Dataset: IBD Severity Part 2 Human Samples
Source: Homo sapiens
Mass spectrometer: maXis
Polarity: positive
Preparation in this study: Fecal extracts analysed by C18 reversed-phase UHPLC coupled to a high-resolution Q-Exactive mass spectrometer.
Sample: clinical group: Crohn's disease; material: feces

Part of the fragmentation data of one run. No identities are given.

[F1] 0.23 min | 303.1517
70.064 65
94.065 64
110.070 85
122.084 246
123.091 463
151.085 102
195.112 102
213.124 999
214.127 121
303.155 163

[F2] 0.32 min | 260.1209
84.080 162
86.060 386
87.044 412
104.070 136
111.055 117
128.082 171
146.092 999
182.092 123
200.103 156
260.124 238

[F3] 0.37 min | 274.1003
84.044 52
84.080 89
110.072 62
172.076 143
182.062 57
200.070 369
201.073 54
214.083 75
215.095 999
216.096 103

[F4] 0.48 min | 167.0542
77.038 239
79.054 78
84.958 55
91.054 194
103.054 999
104.059 72
105.045 85
110.034 331
118.065 50
120.080 305

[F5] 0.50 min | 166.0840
77.038 287
79.054 82
91.054 185
93.069 80
95.049 86
103.054 999
104.057 57
105.044 114
110.034 65
120.080 335

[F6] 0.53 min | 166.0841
77.038 351
79.053 112
91.053 251
95.048 110
102.047 58
103.053 999
104.056 76
105.044 107
110.034 90
120.080 335

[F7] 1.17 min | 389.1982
70.066 53
110.072 62
146.092 230
147.090 47
196.100 50
197.103 118
225.134 45
289.146 44
372.198 44
389.203 999

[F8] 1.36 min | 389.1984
81.033 57
98.058 100
117.055 49
137.073 50
146.091 196
164.083 73
197.103 126
198.108 55
371.192 71
389.202 999

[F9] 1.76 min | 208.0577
65.039 113
84.960 226
89.038 262
91.054 86
107.048 126
116.049 725
134.059 419
144.044 533
148.039 187
162.054 999

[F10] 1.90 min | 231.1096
118.063 113
130.064 327
143.072 999
144.078 226
154.064 100
156.080 303
158.095 645
167.072 141
168.081 362
169.087 89

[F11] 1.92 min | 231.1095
118.064 145
130.065 287
143.072 999
144.079 207
154.065 139
156.080 202
157.087 86
158.096 609
167.071 122
168.080 304

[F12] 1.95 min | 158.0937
89.039 133
90.045 133
91.054 125
115.054 774
116.060 167
117.055 197
130.066 206
142.065 217
143.072 999
156.079 157

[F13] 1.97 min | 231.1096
118.065 115
130.064 276
143.072 999
144.078 170
154.065 124
156.081 261
157.087 118
158.096 672
167.073 113
168.081 331

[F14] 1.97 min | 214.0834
84.959 132
115.054 66
141.069 60
143.076 81
144.080 73
154.063 225
155.059 127
167.073 845
168.080 999
169.086 87

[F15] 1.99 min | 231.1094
118.064 125
130.064 285
143.073 999
144.077 141
154.065 127
156.080 236
157.088 122
158.096 640
167.072 127
168.080 307

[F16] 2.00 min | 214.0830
84.959 122
115.055 120
130.064 75
144.080 105
154.064 319
155.069 83
166.063 70
167.072 670
168.080 999
169.086 110

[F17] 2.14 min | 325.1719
82.064 65
101.059 169
107.060 141
108.046 118
133.068 93
189.100 295
207.111 999
208.118 130
225.123 64
325.175 265

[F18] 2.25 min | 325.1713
83.048 78
101.059 100
107.060 124
108.044 61
135.090 49
189.102 366
207.113 999
208.115 201
225.124 57
325.174 371

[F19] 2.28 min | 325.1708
82.064 94
83.049 100
101.059 135
107.060 170
108.044 38
189.101 208
207.113 999
208.116 85
225.121 33
325.175 324

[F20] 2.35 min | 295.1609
95.059 117
97.075 82
116.071 57
121.075 154
133.075 408
155.083 61
177.102 147
195.112 999
197.131 60
295.163 493

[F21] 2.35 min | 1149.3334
138.053 66
168.065 64
186.077 146
214.070 106
344.100 150
362.070 307
529.112 48
547.142 999
548.146 248
549.143 70

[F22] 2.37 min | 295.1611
83.049 98
95.060 132
96.044 88
101.059 117
121.075 94
133.075 364
177.099 57
195.113 999
196.117 62
295.165 474

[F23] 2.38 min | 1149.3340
138.054 165
168.066 167
186.076 164
204.052 129
214.071 93
344.099 137
362.072 261
547.140 999
548.146 208
549.141 70

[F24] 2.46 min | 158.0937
89.037 249
90.044 158
91.054 179
102.045 93
115.054 736
117.058 279
128.051 86
130.064 129
142.065 429
143.072 999

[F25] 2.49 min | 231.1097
118.065 116
130.065 286
143.073 999
144.078 155
154.064 117
156.080 221
157.087 117
158.096 603
167.073 141
168.080 330

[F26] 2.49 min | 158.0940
89.038 179
90.044 101
91.054 129
115.054 808
116.059 311
117.054 307
128.050 173
130.063 256
142.063 351
143.072 999

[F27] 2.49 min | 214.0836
84.959 120
115.051 87
130.063 70
141.066 58
143.072 75
154.065 275
155.068 90
167.072 689
168.080 999
169.084 142

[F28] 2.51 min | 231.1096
118.065 117
130.065 317
143.072 999
144.078 131
154.065 114
156.081 183
157.087 126
158.096 639
167.072 136
168.080 308

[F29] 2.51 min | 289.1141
129.069 80
155.072 210
167.070 123
168.079 321
170.096 999
180.081 273
181.083 87
184.076 80
210.091 179
216.099 88

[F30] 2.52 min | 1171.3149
348.690 45
459.225 43
547.136 155
548.138 80
1171.329 999

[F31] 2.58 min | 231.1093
115.054 529
130.065 213
142.065 144
143.072 587
156.081 245
158.096 394
168.076 215
182.083 121
183.092 999
184.093 193

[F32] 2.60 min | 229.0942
115.054 401
116.061 71
130.066 125
143.073 292
156.079 186
158.098 167
168.079 145
182.086 104
183.092 999
184.093 113

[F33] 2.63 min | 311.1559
111.055 569
112.039 476
139.038 107
149.070 140
175.085 187
193.096 612
209.127 113
211.108 573
293.150 132
311.159 999

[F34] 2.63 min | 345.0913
111.046 79
123.043 999
124.047 173
135.046 104
163.038 373
165.052 80
171.088 149
263.068 76
283.063 115
298.160 95

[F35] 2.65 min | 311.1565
101.059 202
111.056 257
112.039 613
175.086 167
193.097 979
209.128 642
211.107 694
293.148 168
309.182 213
311.160 999

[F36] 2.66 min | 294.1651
70.065 52
80.049 156
136.075 111
178.091 57
180.101 999
181.106 64
185.100 51
246.079 53
249.159 70
277.159 55

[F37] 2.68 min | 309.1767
101.059 71
109.076 133
110.075 77
111.054 65
147.092 199
191.116 104
193.096 122
209.127 999
210.131 130
309.180 527

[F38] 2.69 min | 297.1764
80.049 267
83.048 150
101.058 90
120.077 91
134.094 85
150.088 95
158.930 76
180.101 999
284.094 103
297.177 76

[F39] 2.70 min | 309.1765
96.043 87
101.059 55
109.073 78
121.077 67
135.092 71
147.092 148
191.117 89
209.128 999
210.134 84
309.180 470

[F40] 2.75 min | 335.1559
83.050 57
96.080 53
101.060 105
135.054 218
143.075 56
147.057 97
201.096 67
207.085 64
235.107 999
236.110 112

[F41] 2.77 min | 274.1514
84.081 128
130.065 999
131.085 113
132.080 80
156.081 260
157.074 211
167.073 83
184.073 233
215.079 102
274.153 121

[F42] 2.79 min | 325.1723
84.081 239
125.069 260
126.053 316
137.059 260
163.082 295
181.093 217
191.072 136
207.113 284
225.122 421
325.177 999

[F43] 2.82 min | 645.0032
120.068 411
317.182 411
441.103 581
487.525 418
498.567 418
506.652 431
642.138 477
642.247 999
642.818 477
643.247 718

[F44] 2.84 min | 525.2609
84.080 151
136.075 175
331.191 107
357.176 130
375.179 772
376.184 104
393.189 999
394.193 306
523.174 105
525.266 982

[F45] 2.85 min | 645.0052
286.118 458
394.104 556
417.152 646
452.115 488
536.091 458
603.204 638
612.286 481
642.205 901
642.260 999
643.269 496

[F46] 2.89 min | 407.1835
84.079 83
110.070 71
120.081 62
149.060 78
157.055 62
194.105 67
340.101 57
349.183 463
350.180 92
407.189 999

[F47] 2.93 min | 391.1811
70.066 89
84.078 93
86.096 85
111.078 85
173.073 63
228.097 103
273.124 793
274.128 79
291.132 162
391.185 999

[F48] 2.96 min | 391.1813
101.060 70
173.068 160
183.077 45
210.077 40
245.127 172
273.124 999
274.127 231
291.135 127
292.138 43
391.185 897

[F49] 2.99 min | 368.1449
84.081 54
107.072 311
120.079 55
136.077 52
140.074 50
152.068 52
182.094 64
188.070 94
366.193 57
368.150 999

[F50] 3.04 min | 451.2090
84.080 45
136.071 31
193.013 36
244.127 43
252.103 52
292.118 33
393.210 373
394.212 106
449.211 55
451.216 999

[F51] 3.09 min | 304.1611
130.065 99
137.020 110
138.056 185
149.071 999
152.069 195
160.076 466
172.065 225
173.067 126
272.114 228
304.164 203

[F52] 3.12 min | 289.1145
110.081 44
144.083 48
188.073 56
190.084 54
213.104 124
214.071 53
229.095 999
230.101 287
231.109 58
243.114 115

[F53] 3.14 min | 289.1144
107.069 54
158.099 49
174.099 59
177.060 72
211.084 49
213.103 93
229.098 999
230.103 314
231.106 119
243.112 64

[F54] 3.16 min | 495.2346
70.065 31
110.070 30
139.040 30
201.124 34
275.110 29
345.112 29
363.118 38
437.234 274
438.238 122
495.240 999

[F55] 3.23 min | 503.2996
87.045 97
89.059 999
116.069 128
130.087 104
133.085 721
156.070 82
177.113 215
210.111 102
247.116 81
258.115 91

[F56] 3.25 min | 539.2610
110.072 27
116.071 25
152.069 25
215.136 29
254.085 26
309.076 35
481.263 115
482.266 44
537.176 29
539.267 999

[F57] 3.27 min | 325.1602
83.085 352
120.081 115
126.091 420
136.075 999
137.058 161
154.089 106
164.071 172
165.054 184
182.080 120
209.083 94

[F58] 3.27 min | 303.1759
93.069 112
107.086 93
115.075 84
119.085 549
121.101 162
159.117 999
160.119 119
161.131 145
163.110 156
203.142 136

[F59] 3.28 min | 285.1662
91.055 227
93.071 184
95.085 182
105.069 241
107.085 155
115.074 162
119.085 692
121.102 186
133.102 135
159.117 999

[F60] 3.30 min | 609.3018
70.063 10
86.095 16
120.080 10
180.101 17
292.096 56
325.159 15
341.155 11
568.172 11
607.218 10
609.310 999

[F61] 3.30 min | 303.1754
107.085 98
115.075 86
119.085 456
121.100 134
131.086 104
145.102 115
159.117 999
161.133 184
175.149 109
203.143 100

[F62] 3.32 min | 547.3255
70.066 41
86.099 50
89.059 999
90.062 82
133.085 712
134.089 41
177.111 205
203.078 42
232.135 45
278.124 45

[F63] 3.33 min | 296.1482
84.080 948
110.071 941
145.020 622
167.116 702
191.067 586
207.115 731
251.088 963
253.088 695
294.130 999
294.191 673

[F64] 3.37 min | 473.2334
72.080 284
114.102 740
131.129 268
219.064 218
223.074 184
255.101 855
297.111 963
315.121 560
414.193 301
473.238 999

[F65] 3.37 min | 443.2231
72.080 173
107.049 201
114.102 623
131.128 177
225.091 767
267.101 361
268.106 143
285.113 272
384.176 216
443.227 999

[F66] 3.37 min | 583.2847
120.082 62
213.123 96
299.090 53
312.144 64
344.095 74
435.145 71
525.288 69
580.251 57
581.230 49
583.291 999

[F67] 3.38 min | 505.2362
84.081 115
116.069 64
120.080 68
126.091 47
180.102 90
272.039 46
286.117 53
318.088 64
333.090 58
505.241 999

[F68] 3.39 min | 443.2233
72.081 250
114.102 999
131.128 425
225.091 985
253.087 243
260.129 142
267.102 465
285.113 287
384.181 227
443.228 772

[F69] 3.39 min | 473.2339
72.080 305
114.102 864
131.128 344
255.102 938
256.103 190
297.112 999
298.114 236
315.123 732
414.193 162
473.239 904

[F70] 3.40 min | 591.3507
87.044 216
89.059 842
120.079 82
130.087 69
133.086 999
134.089 64
137.060 63
177.111 372
180.101 150
571.284 66

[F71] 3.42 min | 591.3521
87.045 133
89.059 988
90.062 96
130.088 71
131.072 75
133.063 81
133.084 999
177.111 197
180.100 88
221.135 69

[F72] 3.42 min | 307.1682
83.084 161
126.092 296
136.075 190
138.089 372
164.069 999
165.073 151
166.082 97
174.065 126
180.102 190
233.068 378

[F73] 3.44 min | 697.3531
97.027 14
147.115 13
180.099 27
325.116 15
371.203 14
401.142 14
522.134 16
651.220 15
694.255 18
697.363 999

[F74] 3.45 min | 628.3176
111.043 395
139.037 555
180.100 999
182.079 919
292.095 417
307.105 369
324.120 417
486.136 426
569.317 409
626.259 680

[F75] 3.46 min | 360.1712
123.043 219
180.101 226
191.072 256
218.077 331
219.065 552
271.097 405
276.124 196
313.108 999
323.098 198
360.172 598

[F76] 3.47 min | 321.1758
83.084 156
108.081 461
126.090 216
132.081 149
136.074 720
150.092 184
164.070 595
180.100 144
196.096 999
197.099 139

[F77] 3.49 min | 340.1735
133.086 429
164.069 999
165.074 321
182.080 393
188.070 511
251.081 342
277.090 334
315.660 444
337.672 634
338.168 534

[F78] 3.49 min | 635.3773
89.059 746
124.075 50
127.074 45
133.086 999
134.087 102
177.112 340
180.101 84
551.196 45
632.319 60
635.378 45

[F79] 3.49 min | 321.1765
83.086 137
108.081 514
126.088 116
132.080 115
136.075 413
137.082 86
146.063 85
180.100 122
196.096 999
197.101 117

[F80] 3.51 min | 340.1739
83.086 134
126.094 123
129.101 136
136.075 238
164.070 999
165.073 302
180.103 254
182.080 240
338.164 150
340.174 401

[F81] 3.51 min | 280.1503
91.054 999
105.067 51
115.055 53
117.070 519
118.073 57
134.095 51
137.026 42
160.113 106
206.117 123
234.149 52

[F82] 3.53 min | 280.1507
91.053 999
92.057 118
117.068 599
118.073 118
126.090 55
160.110 165
161.114 63
180.102 77
206.117 261
207.118 73

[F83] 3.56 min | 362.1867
126.093 31
133.085 22
180.103 19
187.143 15
218.098 25
245.066 17
337.172 15
359.686 103
360.187 31
362.191 999

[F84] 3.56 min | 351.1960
89.059 999
133.085 923
134.093 241
144.076 231
166.084 336
177.111 477
207.116 245
349.158 207
349.185 229
349.221 463

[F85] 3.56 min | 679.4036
87.044 97
89.059 624
131.069 221
133.086 999
175.098 92
177.113 236
179.122 74
180.101 87
181.050 114
379.117 82

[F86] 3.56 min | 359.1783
89.059 138
133.088 45
166.087 41
218.100 103
251.080 40
262.124 73
277.103 55
321.120 79
337.171 157
359.182 999

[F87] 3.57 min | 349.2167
89.060 999
133.085 982
137.057 238
162.092 259
166.093 310
177.113 424
180.102 500
207.113 405
217.105 232
347.176 329

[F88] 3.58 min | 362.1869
117.072 47
148.075 89
168.102 55
170.058 85
180.101 141
185.074 65
231.077 50
300.079 44
359.685 74
362.190 999

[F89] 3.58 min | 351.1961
89.058 423
133.085 330
136.076 177
138.089 181
177.113 413
196.097 999
239.115 115
252.155 112
303.088 137
349.189 151

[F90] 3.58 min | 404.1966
84.081 66
168.100 70
180.103 53
195.065 51
277.120 43
281.134 48
341.126 44
347.135 45
402.131 79
404.202 999

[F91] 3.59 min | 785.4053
130.087 33
180.102 57
275.088 32
293.152 27
624.630 26
744.275 28
782.299 28
782.344 42
783.334 29
785.412 999

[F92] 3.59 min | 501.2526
180.100 59
196.110 72
210.087 65
213.121 54
229.152 69
429.105 50
498.249 210
498.751 96
499.208 84
501.258 999

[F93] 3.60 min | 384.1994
89.058 28
126.091 21
133.086 31
144.078 15
177.115 16
180.101 18
381.197 20
381.698 80
382.196 28
384.204 999

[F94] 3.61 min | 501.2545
72.080 48
126.093 57
180.102 98
181.104 50
303.166 45
398.102 48
498.257 101
498.749 70
499.256 107
501.259 999

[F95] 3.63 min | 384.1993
89.061 15
133.087 19
144.074 16
180.099 14
233.070 14
381.196 21
381.696 59
382.161 16
382.200 39
384.204 999

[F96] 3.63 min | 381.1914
89.058 84
126.090 48
133.085 111
144.077 59
233.069 50
240.110 60
277.099 49
359.181 125
365.146 51
381.196 999

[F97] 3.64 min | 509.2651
180.104 32
187.112 27
331.187 37
357.167 81
375.177 433
376.181 114
393.188 630
394.194 111
491.260 52
509.272 999

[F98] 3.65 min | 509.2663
180.101 188
313.180 100
331.186 56
357.165 146
358.174 54
375.177 663
376.182 127
393.189 999
394.193 226
491.258 46

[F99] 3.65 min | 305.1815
95.085 148
108.080 291
120.082 234
121.088 174
124.075 340
138.091 224
153.057 115
166.086 101
180.102 999
181.102 120

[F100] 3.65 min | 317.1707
142.077 180
143.085 618
155.085 299
156.092 257
157.099 359
169.101 999
171.115 408
173.095 247
195.117 332
221.133 255
